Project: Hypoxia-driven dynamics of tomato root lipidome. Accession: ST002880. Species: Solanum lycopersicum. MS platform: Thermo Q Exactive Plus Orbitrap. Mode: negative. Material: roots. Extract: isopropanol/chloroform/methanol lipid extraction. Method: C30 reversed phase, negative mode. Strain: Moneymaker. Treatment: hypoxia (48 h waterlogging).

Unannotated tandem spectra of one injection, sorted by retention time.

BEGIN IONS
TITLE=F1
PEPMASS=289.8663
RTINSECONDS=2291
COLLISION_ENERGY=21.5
163.8885 8
176.8656 4
201.9878 3
215.0711 3
257.8763 100
END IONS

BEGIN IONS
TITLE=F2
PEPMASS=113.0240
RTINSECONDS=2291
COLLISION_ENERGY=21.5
59.0487 2
68.9942 100
END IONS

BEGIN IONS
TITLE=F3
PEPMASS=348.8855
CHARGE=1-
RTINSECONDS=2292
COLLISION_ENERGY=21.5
78.0413 6
103.0871 6
212.9103 100
235.2169 7
END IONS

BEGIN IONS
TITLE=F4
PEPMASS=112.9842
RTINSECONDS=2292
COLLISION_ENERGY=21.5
59.0486 2
68.9942 100
112.9842 10
END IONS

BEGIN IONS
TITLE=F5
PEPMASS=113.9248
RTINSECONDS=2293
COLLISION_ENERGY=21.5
57.0331 2
59.0487 5
68.9942 100
69.9976 84
97.9299 3
113.9248 26
END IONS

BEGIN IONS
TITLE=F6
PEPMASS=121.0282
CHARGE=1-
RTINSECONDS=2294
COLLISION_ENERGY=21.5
61.9867 3
69.0277 68
69.0319 23
94.0284 4
121.0282 100
END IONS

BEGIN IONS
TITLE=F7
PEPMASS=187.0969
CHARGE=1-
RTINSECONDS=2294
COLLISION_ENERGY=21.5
61.0569 4
99.9242 9
99.9485 4
115.9191 5
125.0956 48
142.8969 26
143.8973 20
158.8920 31
159.8924 40
187.0967 100
END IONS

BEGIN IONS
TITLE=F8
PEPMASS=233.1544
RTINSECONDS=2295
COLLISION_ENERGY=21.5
112.9840 7
138.9986 19
157.8844 9
158.8824 4
158.8922 8
159.8928 10
159.9273 2
176.9406 2
188.9421 6
198.9224 2
200.9393 28
201.9400 30
233.1543 100
END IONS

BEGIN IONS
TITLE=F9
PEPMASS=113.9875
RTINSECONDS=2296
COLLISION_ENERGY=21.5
57.0329 4
59.0486 6
68.9942 100
69.9976 89
95.1139 2
97.9296 3
113.9875 23
END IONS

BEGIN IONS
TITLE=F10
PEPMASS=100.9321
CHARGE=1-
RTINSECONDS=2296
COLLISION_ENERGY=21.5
99.9243 37
100.9245 57
100.9321 100
100.9445 80
END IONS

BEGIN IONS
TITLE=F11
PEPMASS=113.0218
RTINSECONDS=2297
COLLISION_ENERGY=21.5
59.0487 2
68.9942 100
END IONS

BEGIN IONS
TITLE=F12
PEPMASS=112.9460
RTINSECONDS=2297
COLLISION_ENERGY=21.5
59.0487 2
68.9942 100
END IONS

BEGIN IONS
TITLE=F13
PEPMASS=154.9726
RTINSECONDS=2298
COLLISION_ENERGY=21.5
58.9899 13
60.9856 25
68.9942 16
101.0365 2
111.0438 2
111.0802 2
112.9842 100
154.9725 2
END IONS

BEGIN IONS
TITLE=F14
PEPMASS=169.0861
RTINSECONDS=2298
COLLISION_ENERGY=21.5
125.0594 11
125.0958 100
156.9255 6
169.0864 33
END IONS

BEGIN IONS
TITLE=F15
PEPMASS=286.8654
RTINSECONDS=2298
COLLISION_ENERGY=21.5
112.9842 13
160.8880 8
221.9901 3
254.8752 100
272.0095 4
END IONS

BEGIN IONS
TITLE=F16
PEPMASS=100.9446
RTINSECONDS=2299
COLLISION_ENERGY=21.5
99.9242 30
100.9245 54
100.9321 100
100.9446 77
END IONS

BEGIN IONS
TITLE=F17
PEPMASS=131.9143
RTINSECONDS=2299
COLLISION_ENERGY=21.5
71.1241 3
71.1327 11
71.1368 7
88.9699 3
99.9243 15
102.2129 3
115.9193 100
END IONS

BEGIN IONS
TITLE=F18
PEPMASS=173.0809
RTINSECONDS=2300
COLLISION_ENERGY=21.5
69.0878 6
111.0800 58
112.9843 12
156.8941 11
173.0807 100
END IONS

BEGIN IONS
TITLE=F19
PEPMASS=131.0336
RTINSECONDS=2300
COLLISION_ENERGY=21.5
56.0377 15
85.0645 17
87.0435 72
98.1075 15
99.9242 48
113.9248 100
131.0337 36
END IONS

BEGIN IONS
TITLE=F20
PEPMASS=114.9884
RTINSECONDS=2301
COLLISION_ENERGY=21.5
59.0120 6
68.9942 100
97.9296 21
99.9243 69
114.9882 7
END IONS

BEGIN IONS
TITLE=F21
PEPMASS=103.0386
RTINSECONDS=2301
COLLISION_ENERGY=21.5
57.0330 100
59.0486 27
64.9026 6
103.0387 15
END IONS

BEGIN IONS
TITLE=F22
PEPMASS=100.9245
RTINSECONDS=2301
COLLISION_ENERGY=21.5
58.9266 2
70.9547 9
80.0570 2
91.0109 2
100.9244 100
END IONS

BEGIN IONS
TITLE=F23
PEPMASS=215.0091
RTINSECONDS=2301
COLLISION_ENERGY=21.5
120.9212 7
182.8594 39
190.9203 5
215.0091 100
END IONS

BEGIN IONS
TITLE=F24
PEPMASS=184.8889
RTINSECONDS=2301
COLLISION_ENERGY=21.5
140.8988 69
141.0907 19
156.8938 100
184.8890 28
END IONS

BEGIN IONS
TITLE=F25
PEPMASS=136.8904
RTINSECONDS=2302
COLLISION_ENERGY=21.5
52.9921 4
93.0331 25
93.0444 22
136.8905 100
END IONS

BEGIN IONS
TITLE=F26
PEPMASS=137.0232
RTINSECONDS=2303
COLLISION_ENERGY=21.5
93.0333 93
93.0444 100
108.0196 20
120.0599 15
137.0230 73
END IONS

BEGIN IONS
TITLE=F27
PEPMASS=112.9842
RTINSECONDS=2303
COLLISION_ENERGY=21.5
59.0486 1
68.9942 100
112.9842 9
END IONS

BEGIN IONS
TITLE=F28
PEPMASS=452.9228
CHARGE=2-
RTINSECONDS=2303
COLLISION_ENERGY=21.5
65.7526 3
70.4177 27
101.0327 4
112.9841 69
164.2759 3
180.9721 48
248.9602 100
316.9479 16
548.0735 4
900.4669 4
END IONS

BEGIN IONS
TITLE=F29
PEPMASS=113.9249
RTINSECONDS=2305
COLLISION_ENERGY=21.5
52.9820 2
59.0484 2
68.9942 47
69.9976 41
97.9300 11
104.8763 1
113.9249 100
END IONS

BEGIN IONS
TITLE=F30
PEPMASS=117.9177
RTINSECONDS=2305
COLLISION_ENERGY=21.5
69.9335 7
69.9379 2
99.9243 100
100.9244 18
101.9226 4
117.9178 26
END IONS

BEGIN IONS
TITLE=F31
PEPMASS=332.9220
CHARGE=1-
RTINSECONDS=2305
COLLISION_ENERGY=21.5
52.8991 6
70.8776 7
82.9237 7
86.0555 6
95.9155 7
112.9843 100
150.9156 9
180.9718 18
196.9211 9
END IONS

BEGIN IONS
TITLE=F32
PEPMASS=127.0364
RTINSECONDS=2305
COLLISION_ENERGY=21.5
52.9899 49
83.0485 100
127.0388 52
END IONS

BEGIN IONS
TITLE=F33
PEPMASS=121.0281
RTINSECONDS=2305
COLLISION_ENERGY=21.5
54.5858 4
68.8737 4
70.4053 4
70.4657 10
70.4698 35
72.6435 4
87.4357 5
94.7248 4
121.0281 100
END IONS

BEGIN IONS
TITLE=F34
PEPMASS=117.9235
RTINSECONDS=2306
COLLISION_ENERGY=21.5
99.9243 44
100.9244 9
101.9226 2
117.9272 100
END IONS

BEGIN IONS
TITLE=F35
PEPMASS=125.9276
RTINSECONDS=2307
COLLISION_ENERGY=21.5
110.8730 4
115.9783 4
116.9070 4
125.9275 100
END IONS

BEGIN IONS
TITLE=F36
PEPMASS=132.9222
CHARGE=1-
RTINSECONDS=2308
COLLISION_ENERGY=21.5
100.9322 8
115.9193 100
116.9194 4
132.9221 21
END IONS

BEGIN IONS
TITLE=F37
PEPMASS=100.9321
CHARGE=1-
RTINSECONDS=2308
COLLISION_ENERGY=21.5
99.9243 28
100.9022 1
100.9245 44
100.9321 100
100.9582 1
100.9652 1
END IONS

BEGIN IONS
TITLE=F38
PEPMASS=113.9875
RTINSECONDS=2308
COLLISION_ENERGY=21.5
59.0486 7
68.9942 100
69.9975 83
97.9298 70
113.9875 18
END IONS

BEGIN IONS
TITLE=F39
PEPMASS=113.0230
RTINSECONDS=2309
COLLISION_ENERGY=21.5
59.0488 2
68.9942 100
END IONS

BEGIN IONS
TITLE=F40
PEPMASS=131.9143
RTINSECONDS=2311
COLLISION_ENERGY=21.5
71.0228 4
99.9243 13
100.9321 6
115.9193 100
116.9274 1
END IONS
